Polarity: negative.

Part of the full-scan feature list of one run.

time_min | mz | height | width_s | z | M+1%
15.33 | 325.187 | 2.6e1 | 4 | - | -
15.35 | 101.935 | 5.1e1 | 37 | - | -
15.35 | 591.272 | 3.8e1 | 5 | - | -
15.35 | 641.414 | 3.7e1 | 5 | - | -
15.35 | 118.933 | 3.4e1 | 30 | - | -
15.35 | 189.857 | 2.3e1 | 4 | - | -
15.35 | 642.441 | 2.2e1 | 4 | - | -
15.35 | 687.501 | 1.8e1 | 3 | - | -
15.35 | 378.717 | 1.3e1 | 6 | - | -
15.35 | 476.192 | 9.1e0 | 3 | - | -
15.36 | 102.940 | 3.0e1 | 23 | - | -
15.36 | 184.871 | 3.0e1 | 6 | - | -
15.36 | 145.932 | 1.6e1 | 7 | - | -
15.36 | 559.235 | 9.1e0 | 4 | - | -
15.37 | 591.263 | 4.3e1 | 4 | - | -
15.37 | 1105.882 | 2.9e1 | 4 | - | -
15.37 | 711.504 | 4.6e1 | 13 | - | -
15.37 | 763.573 | 2.0e1 | 4 | - | -
15.37 | 915.655 | 1.4e1 | 6 | - | -
15.39 | 274.797 | 4.7e1 | 13 | - | -
15.39 | 742.501 | 2.9e1 | 5 | - | -
15.39 | 272.801 | 2.2e1 | 7 | - | -
15.39 | 217.855 | 1.6e1 | 4 | - | -
15.40 | 1105.859 | 5.0e1 | 10 | - | -
15.41 | 669.515 | 3.4e1 | 4 | - | -
15.42 | 683.527 | 3.1e1 | 9 | - | -
15.42 | 142.938 | 1.7e1 | 5 | - | -
15.42 | 283.794 | 2.4e1 | 4 | - | -
15.42 | 452.336 | 1.9e1 | 5 | - | -
15.42 | 467.343 | 1.1e1 | 5 | - | -
15.42 | 141.929 | 8.8e0 | 4 | - | -
15.43 | 816.508 | 5.2e1 | 15 | - | -
15.43 | 465.346 | 3.8e1 | 14 | - | -
15.43 | 925.251 | 2.8e1 | 10 | - | -
15.43 | 396.275 | 2.8e1 | 6 | - | -
15.43 | 198.870 | 1.7e1 | 7 | - | -
15.44 | 112.988 | 4.8e1 | 3 | - | -
15.44 | 1120.872 | 4.1e1 | 5 | - | -
15.44 | 713.186 | 2.4e1 | 5 | 1 | 58
15.44 | 763.581 | 1.9e1 | 10 | - | -
15.44 | 764.565 | 1.2e1 | 4 | - | -
15.44 | 267.788 | 1.1e1 | 4 | - | -
15.45 | 125.932 | 5.8e1 | 27 | - | -
15.45 | 725.513 | 1.9e1 | 5 | - | -
15.46 | 683.515 | 3.6e1 | 5 | - | -
15.46 | 1133.867 | 2.1e1 | 5 | - | -
15.46 | 927.221 | 1.1e1 | 3 | - | -
15.47 | 741.487 | 5.4e1 | 4 | - | -
15.47 | 283.787 | 3.1e1 | 4 | - | -
15.47 | 272.795 | 2.7e1 | 30 | - | -
15.47 | 183.865 | 1.4e1 | 9 | - | -
15.47 | 293.178 | 1.4e1 | 4 | - | -
15.48 | 184.866 | 3.4e1 | 8 | - | -
15.48 | 979.780 | 2.5e1 | 4 | - | -
15.48 | 785.431 | 2.0e1 | 6 | - | -
15.48 | 916.705 | 1.7e1 | 6 | - | -
15.49 | 276.788 | 2.0e1 | 4 | - | -
15.49 | 190.865 | 1.7e1 | 5 | - | -
15.50 | 669.507 | 3.4e1 | 10 | - | -
15.52 | 485.292 | 4.3e1 | 9 | - | -
15.52 | 926.255 | 2.1e1 | 4 | - | -
15.53 | 395.267 | 6.2e1 | 6 | - | -
15.53 | 451.330 | 4.8e1 | 3 | - | -
15.53 | 697.510 | 4.8e1 | 4 | - | -
15.53 | 217.863 | 2.0e1 | 5 | - | -
15.53 | 183.862 | 1.5e1 | 7 | - | -
15.53 | 283.783 | 2.3e1 | 5 | - | -
15.54 | 719.536 | 1.4e1 | 4 | - | -
15.55 | 216.857 | 6.4e1 | 19 | - | -
15.55 | 169.883 | 1.6e1 | 10 | - | -
15.56 | 325.191 | 2.8e1 | 4 | - | -
15.56 | 569.409 | 2.2e1 | 6 | - | -
15.57 | 145.930 | 1.7e1 | 12 | - | -
15.57 | 789.216 | 1.7e1 | 5 | - | -
15.57 | 481.382 | 1.6e1 | 3 | - | -
15.58 | 102.944 | 3.3e1 | 4 | - | -
15.59 | 485.297 | 4.0e1 | 7 | - | -
15.59 | 388.716 | 1.2e1 | 4 | - | -
15.59 | 979.794 | 2.8e1 | 3 | - | -
15.60 | 1106.881 | 5.1e1 | 4 | - | -
15.60 | 1107.871 | 2.5e1 | 10 | - | -
15.60 | 763.568 | 1.9e1 | 4 | - | -
15.60 | 275.798 | 1.9e1 | 5 | - | -
15.60 | 263.168 | 1.2e1 | 5 | - | -
15.62 | 1121.903 | 2.7e1 | 6 | - | -
15.62 | 102.939 | 2.5e1 | 4 | - | -
15.62 | 197.862 | 2.4e1 | 13 | - | -
15.62 | 325.190 | 2.3e1 | 3 | - | -
15.63 | 669.494 | 4.1e1 | 7 | - | -
15.63 | 683.510 | 3.3e1 | 5 | - | -
15.63 | 711.509 | 3.2e1 | 14 | - | -
15.63 | 267.793 | 1.1e1 | 5 | - | -
15.64 | 741.481 | 4.6e1 | 5 | - | -
15.64 | 713.180 | 3.4e1 | 10 | - | -
15.64 | 374.722 | 2.6e1 | 15 | - | -
15.64 | 808.398 | 1.9e1 | 4 | - | -
15.64 | 765.554 | 1.5e1 | 4 | - | -
15.64 | 965.822 | 2.2e1 | 3 | - | -
15.64 | 839.509 | 1.7e1 | 4 | - | -
15.64 | 222.848 | 1.4e1 | 6 | - | -
15.65 | 677.445 | 9.9e0 | 4 | - | -
15.66 | 201.862 | 3.2e1 | 9 | - | -
15.66 | 382.295 | 3.2e1 | 5 | - | -
15.66 | 679.421 | 1.4e1 | 4 | - | -
15.66 | 263.172 | 1.3e1 | 4 | - | -
15.66 | 215.856 | 1.1e1 | 4 | - | -
15.67 | 628.453 | 6.6e1 | 12 | - | -
15.67 | 101.934 | 4.9e1 | 4 | - | -
15.67 | 485.290 | 3.8e1 | 4 | - | -
15.67 | 375.712 | 9.1e0 | 7 | - | -
15.68 | 272.803 | 2.3e1 | 6 | - | -
15.68 | 214.873 | 1.0e1 | 4 | - | -
15.68 | 826.426 | 9.7e0 | 5 | - | -
15.69 | 1108.892 | 1.6e1 | 13 | - | -
15.69 | 293.186 | 3.2e1 | 20 | - | -
15.69 | 926.273 | 1.5e1 | 4 | - | -
15.69 | 1145.853 | 1.3e1 | 5 | - | -
15.69 | 917.414 | 1.2e1 | 6 | - | -
15.70 | 1106.871 | 5.1e1 | 5 | - | -
15.70 | 395.262 | 3.8e1 | 6 | - | -
15.70 | 118.931 | 3.3e1 | 4 | - | -
15.70 | 325.185 | 2.2e1 | 4 | - | -
15.71 | 451.333 | 6.3e1 | 4 | 1 | 39
15.71 | 272.797 | 2.5e1 | 8 | - | -
15.71 | 572.438 | 2.2e1 | 10 | - | -
15.72 | 125.932 | 5.2e1 | 55 | - | -
15.72 | 325.194 | 2.4e1 | 5 | - | -
15.72 | 806.617 | 2.2e1 | 3 | - | -
15.74 | 465.349 | 5.4e1 | 7 | - | -
15.74 | 202.865 | 1.4e1 | 8 | - | -
15.75 | 741.486 | 3.3e1 | 5 | - | -
15.75 | 198.871 | 2.3e1 | 15 | - | -
15.76 | 1134.879 | 2.7e1 | 5 | - | -
15.77 | 759.624 | 2.3e1 | 5 | - | -
15.77 | 807.417 | 1.9e1 | 4 | - | -
15.78 | 697.507 | 4.4e1 | 7 | - | -
15.78 | 299.783 | 2.0e1 | 3 | - | -
15.78 | 642.395 | 1.2e1 | 3 | - | -
15.79 | 686.498 | 4.4e1 | 14 | - | -
15.79 | 118.928 | 2.3e1 | 5 | - | -
15.79 | 629.451 | 1.5e1 | 7 | - | -
15.79 | 667.489 | 1.2e1 | 3 | - | -
15.79 | 1108.848 | 1.2e1 | 5 | - | -
15.80 | 395.271 | 4.4e1 | 5 | - | -
15.80 | 217.857 | 1.6e1 | 4 | - | -
15.80 | 709.480 | 4.7e1 | 8 | - | -
15.80 | 926.245 | 3.2e1 | 7 | - | -
15.80 | 981.780 | 2.2e1 | 6 | - | -
15.80 | 553.110 | 2.1e1 | 6 | - | -
15.80 | 529.016 | 1.1e1 | 3 | - | -
15.81 | 184.868 | 3.9e1 | 37 | - | -
15.81 | 1121.879 | 3.5e1 | 6 | - | -
15.81 | 979.799 | 3.1e1 | 9 | - | -
15.81 | 486.284 | 1.5e1 | 5 | - | -
15.81 | 267.789 | 8.3e0 | 4 | - | -
15.82 | 805.628 | 4.6e1 | 24 | - | -
15.82 | 466.354 | 2.6e1 | 4 | - | -
15.82 | 806.620 | 2.0e1 | 6 | - | -
15.82 | 325.195 | 1.8e1 | 5 | - | -
15.83 | 216.860 | 5.2e1 | 22 | - | -
15.83 | 357.163 | 4.9e1 | 5 | - | -
15.83 | 356.171 | 3.3e1 | 4 | - | -
15.83 | 713.183 | 2.8e1 | 5 | - | -
15.83 | 1122.846 | 1.8e1 | 3 | - | -
15.83 | 551.104 | 1.7e1 | 3 | - | -
15.84 | 711.532 | 2.9e1 | 5 | - | -
15.84 | 429.099 | 2.3e1 | 4 | - | -
15.85 | 102.937 | 3.0e1 | 15 | - | -
15.85 | 691.535 | 1.5e1 | 5 | - | -
15.85 | 679.395 | 1.5e1 | 5 | - | -
15.85 | 617.399 | 1.2e1 | 4 | - | -
15.85 | 1091.858 | 1.2e1 | 4 | - | -
15.86 | 684.516 | 3.7e1 | 11 | - | -
15.86 | 816.510 | 3.5e1 | 6 | - | -
15.86 | 725.526 | 3.0e1 | 5 | - | -
15.86 | 255.240 | 3.0e1 | 6 | - | -
15.86 | 396.270 | 2.0e1 | 6 | - | -
15.86 | 299.788 | 1.2e1 | 5 | - | -
15.86 | 283.786 | 2.3e1 | 5 | - | -
15.86 | 442.166 | 2.1e1 | 3 | - | -
15.87 | 627.443 | 4.3e1 | 5 | - | -
15.87 | 669.503 | 3.5e1 | 10 | - | -
15.87 | 706.460 | 3.2e1 | 16 | - | -
15.87 | 452.353 | 3.0e1 | 3 | - | -
15.87 | 136.897 | 1.4e1 | 16 | - | -
15.89 | 683.509 | 5.5e1 | 14 | - | -
15.90 | 118.931 | 3.1e1 | 10 | - | -
15.90 | 263.173 | 1.9e1 | 4 | - | -
15.91 | 697.504 | 3.8e1 | 7 | - | -
15.92 | 641.416 | 2.8e1 | 5 | - | -
15.92 | 452.341 | 2.8e1 | 6 | - | -
15.92 | 806.622 | 2.1e1 | 4 | - | -
15.92 | 966.824 | 2.0e1 | 4 | - | -
15.93 | 485.288 | 4.4e1 | 9 | - | -
15.95 | 816.529 | 3.6e1 | 4 | - | -
15.95 | 711.495 | 3.1e1 | 4 | - | -
15.96 | 467.324 | 6.4e1 | 7 | 1 | 33
15.96 | 437.355 | 3.0e1 | 3 | - | -
15.96 | 325.192 | 2.3e1 | 4 | - | -
15.97 | 101.936 | 6.1e1 | 42 | - | -
15.97 | 1107.883 | 3.8e1 | 5 | - | -
15.97 | 915.678 | 3.2e1 | 7 | - | -
15.97 | 698.486 | 1.8e1 | 7 | - | -
15.98 | 697.505 | 4.0e1 | 3 | - | -
15.98 | 1135.877 | 2.4e1 | 4 | - | -
15.98 | 222.846 | 1.8e1 | 3 | - | -
15.98 | 871.689 | 1.7e1 | 4 | - | -
15.99 | 980.806 | 3.8e1 | 7 | - | -
15.99 | 283.786 | 2.2e1 | 4 | - | -
15.99 | 670.513 | 2.1e1 | 6 | - | -
15.99 | 183.864 | 1.7e1 | 5 | - | -
15.99 | 509.355 | 1.0e1 | 3 | - | -
16.00 | 925.244 | 3.2e1 | 10 | - | -
16.00 | 272.804 | 1.9e1 | 7 | - | -
16.00 | 160.925 | 1.2e1 | 6 | - | -
16.01 | 816.504 | 3.0e1 | 5 | - | -
16.01 | 966.801 | 2.3e1 | 5 | - | -
16.01 | 712.499 | 1.5e1 | 8 | - | -
16.01 | 1047.791 | 1.4e1 | 3 | - | -
16.02 | 683.513 | 5.3e1 | 8 | - | -
16.02 | 669.519 | 4.3e1 | 5 | - | -
16.02 | 437.345 | 3.1e1 | 4 | - | -
16.02 | 1122.888 | 2.0e1 | 6 | - | -
16.02 | 1128.817 | 8.1e0 | 4 | - | -
16.02 | 701.529 | 2.5e1 | 6 | - | -
16.02 | 274.796 | 2.3e1 | 4 | - | -
16.03 | 711.509 | 3.5e1 | 9 | - | -
16.03 | 198.866 | 2.0e1 | 13 | - | -
16.03 | 639.362 | 1.9e1 | 6 | - | -
16.04 | 713.176 | 2.6e1 | 3 | - | -
16.04 | 901.688 | 2.2e1 | 9 | - | -
16.04 | 1001.262 | 1.4e1 | 6 | - | -
16.05 | 113.930 | 5.7e1 | 69 | - | -
16.05 | 686.501 | 4.4e1 | 7 | - | -
16.05 | 1107.865 | 3.8e1 | 4 | - | -
16.05 | 806.651 | 2.3e1 | 4 | - | -
16.05 | 872.686 | 1.8e1 | 6 | - | -
16.05 | 411.289 | 1.6e1 | 5 | - | -
16.05 | 141.929 | 1.1e1 | 6 | - | -
16.05 | 383.720 | 1.0e1 | 3 | - | -
16.06 | 686.489 | 5.3e1 | 13 | - | -
16.06 | 763.586 | 3.8e1 | 13 | - | -
16.06 | 1134.855 | 3.5e1 | 15 | - | -
16.06 | 641.403 | 2.6e1 | 3 | - | -
16.06 | 118.933 | 2.4e1 | 17 | - | -
16.06 | 881.720 | 1.8e1 | 9 | - | -
16.06 | 725.502 | 1.6e1 | 4 | - | -
16.08 | 521.337 | 5.3e1 | 5 | - | -
16.08 | 201.863 | 4.8e1 | 8 | - | -
16.08 | 515.318 | 3.7e1 | 4 | - | -
16.08 | 425.373 | 2.2e1 | 4 | - | -
16.08 | 1108.878 | 2.0e1 | 4 | - | -
16.08 | 525.378 | 1.4e1 | 5 | - | -
16.08 | 925.237 | 3.0e1 | 5 | - | -
16.08 | 901.704 | 2.2e1 | 4 | - | -
16.09 | 708.482 | 5.6e1 | 8 | - | -
16.09 | 424.387 | 5.2e1 | 5 | - | -
16.09 | 114.935 | 3.4e1 | 4 | - | -
16.09 | 627.460 | 2.9e1 | 8 | - | -
16.10 | 816.520 | 3.6e1 | 4 | - | -
16.10 | 263.170 | 2.0e1 | 4 | - | -
16.10 | 174.873 | 1.5e1 | 7 | - | -
16.10 | 903.661 | 1.2e1 | 4 | - | -
16.10 | 964.774 | 8.1e0 | 5 | - | -
16.11 | 705.453 | 4.9e1 | 4 | - | -
16.11 | 114.941 | 2.9e1 | 5 | - | -
16.11 | 197.861 | 1.6e1 | 13 | - | -
16.11 | 967.797 | 1.5e1 | 4 | - | -
16.11 | 396.288 | 1.3e1 | 3 | - | -
16.11 | 160.922 | 1.0e1 | 3 | - | -
16.13 | 806.628 | 3.4e1 | 6 | - | -
16.13 | 466.350 | 2.7e1 | 4 | - | -
16.13 | 1145.897 | 1.1e1 | 4 | - | -
16.13 | 1107.890 | 5.4e1 | 5 | - | -
16.13 | 706.468 | 2.2e1 | 5 | - | -
16.13 | 284.784 | 1.3e1 | 5 | - | -
16.13 | 808.637 | 1.1e1 | 4 | - | -
16.14 | 951.803 | 3.9e1 | 6 | - | -
16.14 | 816.501 | 2.7e1 | 4 | - | -
16.14 | 102.937 | 2.4e1 | 6 | - | -
16.15 | 479.348 | 3.1e1 | 4 | - | -
16.15 | 1136.841 | 1.4e1 | 4 | - | -
16.17 | 1135.870 | 3.2e1 | 4 | - | -
16.17 | 901.671 | 2.7e1 | 3 | - | -
16.17 | 952.792 | 2.7e1 | 6 | - | -
16.17 | 198.871 | 2.4e1 | 3 | - | -
16.17 | 325.193 | 1.7e1 | 9 | - | -
16.17 | 1011.802 | 1.6e1 | 6 | - | -
16.18 | 925.246 | 3.3e1 | 10 | - | -
16.18 | 1148.887 | 2.0e1 | 6 | - | -
16.18 | 1108.919 | 1.4e1 | 4 | - | -
16.18 | 719.496 | 1.3e1 | 3 | - | -
16.19 | 686.501 | 4.5e1 | 5 | - | -
16.19 | 409.276 | 3.6e1 | 5 | - | -
16.19 | 114.937 | 2.7e1 | 5 | - | -
16.19 | 174.868 | 1.4e1 | 3 | - | -
16.20 | 951.791 | 3.5e1 | 4 | - | -
16.20 | 698.502 | 2.4e1 | 8 | - | -
16.20 | 845.616 | 1.8e1 | 4 | - | -
16.21 | 686.492 | 4.4e1 | 4 | - | -
16.21 | 816.494 | 3.1e1 | 4 | - | -
16.21 | 881.739 | 1.7e1 | 3 | - | -
16.21 | 846.597 | 1.7e1 | 5 | - | -
16.21 | 202.863 | 1.6e1 | 8 | - | -
16.22 | 169.882 | 1.4e1 | 6 | - | -
16.23 | 713.191 | 3.2e1 | 4 | - | -
16.23 | 915.689 | 3.2e1 | 11 | - | -
16.23 | 182.996 | 1.3e1 | 7 | - | -
16.24 | 708.475 | 5.1e1 | 8 | - | -
16.24 | 572.440 | 5.0e1 | 8 | - | -
16.24 | 669.524 | 3.5e1 | 5 | - | -
16.24 | 997.817 | 2.7e1 | 3 | - | -
16.24 | 899.700 | 1.5e1 | 8 | - | -
16.24 | 523.343 | 1.4e1 | 5 | - | -
16.25 | 1133.870 | 6.2e1 | 11 | - | -
16.25 | 931.683 | 1.3e1 | 6 | - | -
16.25 | 145.928 | 1.2e1 | 3 | - | -
16.25 | 1164.861 | 1.1e1 | 5 | - | -
16.25 | 1267.907 | 1.0e1 | 5 | - | -
16.26 | 763.597 | 2.9e1 | 6 | - | -
16.26 | 999.806 | 2.1e1 | 7 | - | -
16.27 | 903.716 | 2.2e1 | 4 | - | -
16.27 | 807.658 | 2.1e1 | 6 | - | -
16.28 | 409.284 | 3.4e1 | 5 | - | -
16.28 | 1147.866 | 2.7e1 | 6 | - | -
16.28 | 816.507 | 2.3e1 | 6 | - | -
16.28 | 916.689 | 2.1e1 | 5 | - | -
16.28 | 284.789 | 1.3e1 | 4 | - | -
16.29 | 901.709 | 3.7e1 | 4 | - | -
16.29 | 114.938 | 2.7e1 | 8 | - | -
16.29 | 381.287 | 2.0e1 | 5 | - | -
16.29 | 1144.860 | 1.2e1 | 4 | - | -
16.30 | 698.510 | 2.9e1 | 6 | - | -
16.30 | 966.797 | 2.9e1 | 5 | - | -
16.30 | 1033.776 | 2.6e1 | 2 | - | -
16.30 | 118.929 | 2.3e1 | 6 | - | -
16.30 | 1049.816 | 1.7e1 | 4 | - | -
16.30 | 845.633 | 4.0e1 | 5 | - | -
16.30 | 102.941 | 2.7e1 | 5 | - | -
16.30 | 715.474 | 2.0e1 | 5 | - | -
16.30 | 639.380 | 1.8e1 | 4 | - | -
16.30 | 895.710 | 1.2e1 | 4 | - | -
16.30 | 1211.900 | 9.4e0 | 4 | - | -
16.31 | 967.813 | 1.8e1 | 5 | - | -
16.31 | 1034.793 | 1.3e1 | 6 | - | -
16.32 | 453.345 | 4.9e1 | 9 | - | -
16.32 | 325.191 | 2.4e1 | 7 | - | -
16.32 | 699.531 | 2.1e1 | 5 | - | -
16.32 | 183.861 | 1.4e1 | 4 | - | -
16.33 | 708.465 | 4.7e1 | 4 | - | -
16.33 | 915.681 | 4.3e1 | 7 | - | -
16.33 | 657.506 | 2.5e1 | 5 | - | -
16.33 | 216.857 | 2.5e1 | 7 | - | -
16.33 | 641.388 | 2.4e1 | 3 | - | -
16.33 | 1104.874 | 1.2e1 | 4 | - | -
16.34 | 144.928 | 5.0e1 | 22 | - | -
16.34 | 881.730 | 1.7e1 | 5 | - | -
16.34 | 1001.275 | 1.6e1 | 4 | - | -
16.34 | 1089.831 | 1.4e1 | 8 | - | -
16.35 | 637.270 | 3.4e1 | 5 | - | -
16.35 | 1103.854 | 1.6e1 | 10 | - | -
16.35 | 486.283 | 1.6e1 | 5 | - | -
16.35 | 785.429 | 1.3e1 | 4 | - | -
16.35 | 606.293 | 5.0e1 | 3 | - | -
16.35 | 607.275 | 3.0e1 | 3 | - | -
16.35 | 102.937 | 2.3e1 | 4 | - | -
16.35 | 495.348 | 2.2e1 | 5 | - | -
16.35 | 449.313 | 1.6e1 | 5 | - | -
16.35 | 1141.878 | 1.4e1 | 5 | - | -
16.36 | 184.869 | 3.6e1 | 15 | - | -
16.36 | 1148.871 | 2.9e1 | 4 | - | -
16.36 | 479.363 | 2.6e1 | 6 | - | -
16.37 | 739.434 | 2.9e1 | 6 | - | -
16.37 | 887.680 | 2.9e1 | 9 | - | -
16.37 | 1047.793 | 1.7e1 | 5 | - | -
16.38 | 999.808 | 2.2e1 | 4 | - | -
16.38 | 1149.905 | 2.0e1 | 3 | - | -
16.38 | 198.865 | 1.7e1 | 9 | - | -
16.39 | 691.546 | 1.8e1 | 2 | - | -
16.39 | 1064.791 | 1.3e1 | 4 | - | -
16.39 | 1163.907 | 1.0e1 | 4 | - | -
16.40 | 485.292 | 4.4e1 | 12 | - | -
16.40 | 437.346 | 4.3e1 | 10 | - | -
16.40 | 293.187 | 2.8e1 | 8 | - | -
16.41 | 763.567 | 3.7e1 | 7 | - | -
16.41 | 806.631 | 3.3e1 | 5 | - | -
16.41 | 1137.898 | 1.3e1 | 4 | - | -
16.41 | 775.427 | 1.3e1 | 3 | - | -
16.41 | 783.440 | 4.3e1 | 8 | - | -
16.41 | 1135.859 | 3.5e1 | 4 | - | -
16.41 | 182.995 | 1.5e1 | 3 | - | -
16.41 | 1102.816 | 1.4e1 | 5 | - | -
16.42 | 698.511 | 2.6e1 | 6 | - | -
16.42 | 885.711 | 1.4e1 | 4 | - | -
16.42 | 1048.796 | 1.1e1 | 4 | - | -
16.43 | 966.812 | 3.6e1 | 6 | - | -
16.43 | 453.338 | 3.1e1 | 4 | - | -
16.43 | 641.417 | 2.7e1 | 5 | - | -
16.44 | 925.256 | 3.6e1 | 3 | - | -
16.44 | 216.854 | 2.0e1 | 4 | - | -
